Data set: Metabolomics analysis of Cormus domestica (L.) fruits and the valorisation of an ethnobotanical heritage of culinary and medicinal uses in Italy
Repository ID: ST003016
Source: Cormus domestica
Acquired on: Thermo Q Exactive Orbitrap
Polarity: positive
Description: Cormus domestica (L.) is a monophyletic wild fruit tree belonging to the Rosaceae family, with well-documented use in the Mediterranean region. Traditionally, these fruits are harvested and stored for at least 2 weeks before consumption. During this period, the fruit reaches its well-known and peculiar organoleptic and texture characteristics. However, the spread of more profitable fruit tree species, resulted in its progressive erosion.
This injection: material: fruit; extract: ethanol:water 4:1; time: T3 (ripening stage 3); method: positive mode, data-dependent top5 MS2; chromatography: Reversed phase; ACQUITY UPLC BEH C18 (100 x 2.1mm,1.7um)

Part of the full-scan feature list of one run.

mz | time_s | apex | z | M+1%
305.0655 | 232 | 6.0e5 | - | -
177.0545 | 233 | 4.3e6 | 1 | 10
367.0998 | 233 | 3.8e6 | - | -
369.1177 | 233 | 2.9e6 | 1 | 20
362.1443 | 233 | 2.4e6 | - | -
127.0753 | 233 | 2.2e6 | - | -
391.0998 | 233 | 2.1e6 | 1 | 24
168.0655 | 233 | 1.2e6 | - | -
185.1175 | 233 | 1.0e6 | - | -
203.1276 | 233 | 8.0e5 | - | -
209.1535 | 233 | 7.7e5 | - | -
123.0437 | 233 | 5.8e5 | - | -
235.0940 | 234 | 6.2e6 | 1 | 12
225.1095 | 234 | 3.8e6 | 1 | 11
258.1700 | 234 | 3.3e6 | - | -
213.1122 | 234 | 3.2e6 | - | -
281.1359 | 234 | 3.2e6 | 1 | 17
99.0804 | 234 | 1.4e6 | - | -
206.1386 | 234 | 1.3e6 | - | -
234.1699 | 234 | 9.8e5 | - | -
189.1120 | 234 | 8.3e5 | - | -
149.0232 | 234 | 7.4e5 | - | -
227.0679 | 234 | 5.5e5 | - | -
265.1547 | 234 | 5.3e5 | - | -
241.1434 | 234 | 4.7e5 | - | -
250.1801 | 235 | 5.4e6 | 1 | 17
299.1465 | 235 | 1.1e6 | - | -
257.0996 | 235 | 5.9e5 | - | -
230.1386 | 235 | 4.7e5 | - | -
207.0626 | 235 | 8.2e5 | - | -
213.0729 | 235 | 5.6e5 | - | -
227.1277 | 236 | 4.1e6 | 1 | 12
290.1961 | 236 | 2.9e6 | - | -
253.1045 | 236 | 2.1e6 | - | -
265.1046 | 236 | 2.1e6 | 1 | 15
262.1648 | 236 | 1.7e6 | - | -
283.0942 | 236 | 9.6e5 | - | -
288.1804 | 236 | 8.0e5 | - | -
260.1492 | 236 | 6.1e5 | - | -
172.0324 | 236 | 4.9e5 | - | -
276.1806 | 236 | 4.7e5 | - | -
295.1152 | 237 | 2.2e6 | - | -
165.0519 | 237 | 1.1e6 | - | -
160.0732 | 237 | 9.3e5 | - | -
318.1910 | 237 | 8.3e5 | - | -
290.1598 | 237 | 7.9e5 | - | -
304.2118 | 237 | 6.7e5 | - | -
195.0653 | 238 | 3.1e6 | 1 | 11
281.1472 | 238 | 1.7e6 | - | -
125.0596 | 238 | 1.7e6 | - | -
196.0942 | 238 | 1.4e6 | - | -
353.0866 | 238 | 1.2e6 | - | -
239.1251 | 238 | 1.2e6 | - | -
285.1308 | 238 | 9.6e5 | - | -
181.0495 | 238 | 9.1e5 | - | -
375.0685 | 238 | 8.8e5 | - | -
135.0439 | 238 | 8.7e5 | - | -
223.1414 | 238 | 8.2e5 | - | -
156.1018 | 238 | 6.5e5 | - | -
439.0547 | 238 | 6.1e5 | - | -
267.0839 | 238 | 5.6e5 | - | -
174.1123 | 238 | 5.5e5 | - | -
155.0701 | 238 | 5.1e5 | - | -
239.0888 | 239 | 3.7e6 | - | -
387.1623 | 239 | 1.5e6 | - | -
362.1807 | 239 | 1.4e6 | - | -
197.1144 | 239 | 1.3e6 | - | -
241.1043 | 239 | 7.3e5 | - | -
234.1334 | 239 | 7.0e5 | - | -
357.1519 | 239 | 6.9e5 | - | -
349.0893 | 240 | 5.2e6 | 1 | 18
344.1339 | 240 | 3.9e6 | - | -
165.0546 | 240 | 1.5e6 | - | -
147.0439 | 240 | 1.4e6 | - | -
323.1101 | 240 | 1.4e6 | - | -
213.0757 | 240 | 8.8e5 | - | -
397.1103 | 240 | 6.5e5 | - | -
305.1570 | 240 | 5.1e6 | 1 | 11
369.1155 | 240 | 2.7e6 | - | -
300.2016 | 240 | 2.3e6 | - | -
319.1363 | 240 | 2.0e6 | - | -
347.1335 | 240 | 1.6e6 | - | -
283.1751 | 240 | 1.5e6 | - | -
179.0703 | 240 | 1.3e6 | - | -
314.1807 | 240 | 7.3e5 | - | -
328.2329 | 240 | 7.3e5 | - | -
124.0756 | 241 | 2.0e6 | - | -
281.0995 | 241 | 1.5e6 | - | -
480.1475 | 241 | 1.1e6 | - | -
293.0995 | 241 | 4.7e5 | - | -
134.9963 | 242 | 4.9e6 | - | -
290.1961 | 242 | 3.5e6 | - | -
196.0028 | 242 | 3.2e6 | - | -
450.1968 | 242 | 3.0e6 | - | -
245.1382 | 242 | 1.6e6 | - | -
231.1127 | 243 | 3.8e6 | 1 | 13
365.1205 | 243 | 1.6e6 | - | -
163.0753 | 243 | 8.8e5 | - | -
333.1154 | 243 | 7.5e5 | - | -
195.0989 | 244 | 2.6e6 | - | -
